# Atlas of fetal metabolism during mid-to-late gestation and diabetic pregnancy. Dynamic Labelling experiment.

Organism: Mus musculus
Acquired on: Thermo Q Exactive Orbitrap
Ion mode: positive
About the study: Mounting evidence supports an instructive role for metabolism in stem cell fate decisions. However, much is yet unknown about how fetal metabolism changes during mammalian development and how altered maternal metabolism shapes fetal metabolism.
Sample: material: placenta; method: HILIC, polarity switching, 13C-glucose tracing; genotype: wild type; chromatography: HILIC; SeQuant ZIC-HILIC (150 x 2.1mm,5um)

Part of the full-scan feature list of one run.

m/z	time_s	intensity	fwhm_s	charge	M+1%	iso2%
126.0661	228	3.0e4	35	-	-	-
120.0758	228	2.6e4	13	-	-	-
258.1693	228	2.6e4	19	-	-	-
158.1280	228	2.6e4	26	-	-	-
111.0555	228	2.5e4	141	-	-	-
245.0949	228	2.3e4	35	-	-	-
114.0621	228	2.1e4	13	-	-	-
423.0830	228	9.7e3	19	-	-	-
316.1359	228	9.6e3	29	-	-	-
271.0918	228	8.7e3	19	-	-	-
177.0858	228	8.2e3	26	-	-	-
159.1144	231	5.6e4	35	-	-	-
166.0773	231	4.0e4	29	-	-	-
152.0564	231	3.4e4	38	-	-	-
255.1334	231	2.5e4	42	-	-	-
158.1046	231	2.0e4	19	-	-	-
218.1273	231	2.0e4	32	-	-	-
212.0743	231	2.0e4	35	-	-	-
384.2197	231	1.7e4	54	-	-	-
290.2681	231	1.5e4	61	-	-	-
171.1377	231	1.3e4	112	-	-	-
149.0807	231	1.0e4	19	-	-	-
138.0547	234	1.1e5	35	-	-	-
146.1174	234	7.5e4	35	-	-	-
120.0658	234	5.4e4	41	-	-	-
315.2271	234	2.2e4	23	-	-	-
100.1124	234	1.7e4	42	-	-	-
163.0419	234	1.6e4	26	-	-	-
208.0712	234	1.2e4	19	-	-	-
208.0635	234	9.7e3	45	-	-	-
248.0636	234	8.9e3	13	-	-	-
433.3297	234	8.1e3	45	-	-	-
120.0773	237	6.8e4	23	-	-	-
298.1137	237	5.3e4	32	-	-	-
158.1261	237	4.9e4	29	-	-	-
192.0686	237	3.9e4	16	-	-	-
112.1085	237	3.9e4	61	-	-	-
181.0525	237	3.3e4	26	-	-	-
159.0649	237	3.1e4	38	-	-	-
158.1076	237	3.0e4	35	-	-	-
218.1493	237	2.0e4	35	-	-	-
548.2947	237	2.0e4	19	-	-	-
278.1161	237	1.4e4	38	-	-	-
170.0923	237	1.3e4	26	-	-	-
244.1110	237	1.2e4	26	-	-	-
296.1604	237	1.2e4	42	-	-	-
156.1384	237	7.9e3	19	-	-	-
229.1541	241	8.8e4	48	-	-	-
120.0763	241	7.7e4	23	-	-	-
166.0924	241	6.5e4	16	-	-	-
212.0841	241	4.6e4	80	-	-	-
237.0863	241	3.7e4	16	-	-	-
244.0631	241	2.5e4	26	-	-	-
229.1177	241	2.0e4	48	-	-	-
214.0639	241	1.9e4	38	-	-	-
119.0728	241	1.9e4	23	-	-	-
115.1231	241	1.5e4	83	-	-	-
228.1337	241	1.5e4	35	-	-	-
72.0450	241	1.4e4	35	-	-	-
121.0648	241	1.3e4	32	-	-	-
105.0701	241	1.2e4	38	-	-	-
238.0907	241	1.2e4	22	-	-	-
190.0858	244	1.0e5	19	1	13	-
210.0498	244	1.0e5	19	1	13	-
158.1227	244	9.2e4	29	-	-	-
95.0607	244	8.8e4	157	-	-	-
246.1442	244	8.1e4	61	-	-	-
107.0494	244	6.1e4	19	-	-	-
212.1053	244	4.8e4	99	-	-	-
167.0832	244	4.3e4	19	-	-	-
257.0861	244	2.8e4	32	-	-	-
148.0754	244	2.0e4	16	-	-	-
404.2170	244	1.8e4	16	-	-	-
102.0467	244	1.7e4	29	-	-	-
188.0679	244	1.7e4	16	-	-	-
288.1434	244	1.6e4	38	-	-	-
366.2094	244	1.4e4	128	-	-	-
334.1123	244	9.6e3	29	-	-	-
252.1435	244	8.5e3	42	-	-	-
294.1538	247	4.8e4	45	-	-	-
328.1380	247	1.9e4	45	-	-	-
144.0801	247	1.9e4	26	-	-	-
158.0958	247	1.6e4	26	-	-	-
234.1845	247	1.6e4	87	-	-	-
276.1433	247	1.3e4	29	-	-	-
201.0866	247	1.3e4	19	-	-	-
334.1582	247	1.1e4	64	-	-	-
302.1239	250	1.1e5	13	-	-	-
289.1751	250	7.0e4	38	-	-	-
300.1739	250	3.1e4	38	-	-	-
210.1121	250	2.1e4	26	-	-	-
148.0967	250	1.7e4	19	-	-	-
417.1968	250	1.3e4	32	-	-	-
391.2830	250	1.2e4	131	-	-	-
362.0847	253	4.1e4	51	-	-	-
84.0803	253	3.3e4	19	-	-	-
206.1019	253	3.2e4	29	-	-	-
119.0353	253	2.9e4	16	-	-	-
101.0170	253	2.3e4	22	-	-	-
246.1331	253	2.2e4	41	-	-	-
110.0351	253	1.8e4	13	-	-	-
330.0590	253	1.6e4	35	-	-	-
217.0676	256	9.5e4	26	-	-	-
205.1195	256	9.1e4	13	-	-	-
231.1074	256	5.9e4	28	-	-	-
222.1070	256	4.5e4	16	-	-	-
287.1956	256	4.5e4	22	-	-	-
144.0824	256	3.5e4	19	-	-	-
232.1285	256	3.3e4	29	-	-	-
187.1075	256	3.2e4	38	-	-	-
370.2324	256	2.7e4	16	-	-	-
110.0714	256	2.5e4	13	-	-	-
219.0972	260	1.1e5	22	1	23	41
132.0965	260	4.2e4	13	-	-	-
176.0657	260	3.5e4	16	-	-	-
134.1060	260	3.5e4	13	-	-	-
514.3105	260	3.4e4	13	-	-	-
111.0442	260	3.0e4	16	-	-	-
239.1020	260	2.8e4	16	-	-	-
445.1630	260	1.8e4	16	-	-	-
198.0871	263	1.0e5	16	-	-	-
84.0806	263	5.5e4	13	-	-	-
102.0910	263	5.4e4	13	-	-	-
415.1301	263	4.8e4	22	-	-	-
241.0789	266	8.2e4	16	-	-	-
94.0655	266	4.1e4	19	-	-	-
146.0527	269	9.9e4	22	-	-	-
136.0755	269	9.7e4	16	-	-	-
118.0717	269	4.6e4	10	-	-	-
438.2794	282	1.2e5	19	-	-	-
85.0265	282	9.9e4	19	-	-	-
273.1200	288	1.1e5	19	-	-	-
102.0547	288	9.4e4	29	-	-	-
374.2246	291	1.1e5	16	-	-	-
112.1145	301	8.3e4	19	-	-	-
217.1066	304	5.0e4	56	-	-	-
162.0759	307	8.7e4	27	-	-	-
275.1593	307	7.5e4	26	-	-	-
130.0497	307	6.4e4	13	-	-	-
130.1590	307	6.4e4	17	-	-	-
187.1074	307	3.6e4	13	-	-	-
244.0786	310	9.3e4	24	1	9	-
239.1384	310	9.2e4	49	-	-	-
178.0860	310	8.2e4	20	-	-	-
172.1328	310	6.6e4	52	-	-	-
213.1229	310	5.3e4	37	-	-	-
86.0605	310	3.9e4	37	-	-	-
310.1389	310	3.8e4	27	-	-	-
111.0555	310	3.8e4	17	-	-	-
217.1176	310	3.8e4	14	-	-	-
152.0472	310	3.6e4	49	-	-	-
134.1173	310	3.1e4	14	-	-	-
184.0713	310	2.4e4	14	-	-	-
205.0819	310	2.1e4	14	-	-	-
203.1022	310	1.9e4	20	-	-	-
202.1069	310	1.7e4	17	-	-	-
391.9591	310	1.2e4	14	-	-	-
219.0745	310	9.6e3	14	-	-	-
217.0679	314	9.9e4	17	-	-	-
144.9820	314	5.3e4	52	-	-	-
136.0215	314	5.3e4	59	-	-	-
221.1126	314	3.8e4	17	-	-	-
120.0655	314	3.0e4	20	-	-	-
158.0269	314	2.8e4	17	-	-	-
455.1792	314	2.8e4	20	-	-	-
174.9976	314	2.7e4	13	-	-	-
123.0551	314	1.8e4	46	-	-	-
159.0650	314	1.6e4	13	-	-	-
172.1522	314	1.6e4	46	-	-	-
245.1600	314	1.6e4	17	-	-	-
113.0478	314	1.4e4	13	-	-	-
96.0893	314	1.1e4	33	-	-	-
148.0336	314	1.0e4	13	-	-	-
406.1805	314	9.8e3	24	-	-	-
177.0754	314	9.8e3	14	-	-	-
177.0544	314	8.6e3	27	-	-	-
100.0218	314	7.9e3	17	-	-	-
186.0758	317	8.6e4	33	1	10	-
88.0761	317	8.2e4	26	-	-	-
146.0267	317	4.5e4	20	-	-	-
182.0480	317	4.1e4	13	-	-	-
194.1172	317	3.4e4	33	-	-	-
266.0741	317	3.2e4	24	-	-	-
197.0580	317	3.1e4	20	-	-	-
487.1766	317	2.6e4	17	-	-	-
146.9801	317	2.5e4	37	-	-	-
176.0373	317	2.5e4	20	-	-	-
292.1747	317	1.8e4	17	-	-	-
216.0295	317	1.7e4	24	-	-	-
220.1173	317	1.6e4	37	-	-	-
158.0809	317	1.3e4	30	-	-	-
112.0759	317	1.2e4	30	-	-	-
139.1116	317	1.0e4	20	-	-	-
137.0960	317	8.5e3	20	-	-	-
318.9379	317	6.8e3	27	-	-	-
294.1804	321	1.1e5	20	1	13	-
222.0967	321	9.7e4	27	-	-	-
267.0580	321	9.0e4	20	1	10	-
204.1335	321	7.5e4	27	-	-	-
212.0863	321	5.4e4	27	-	-	-
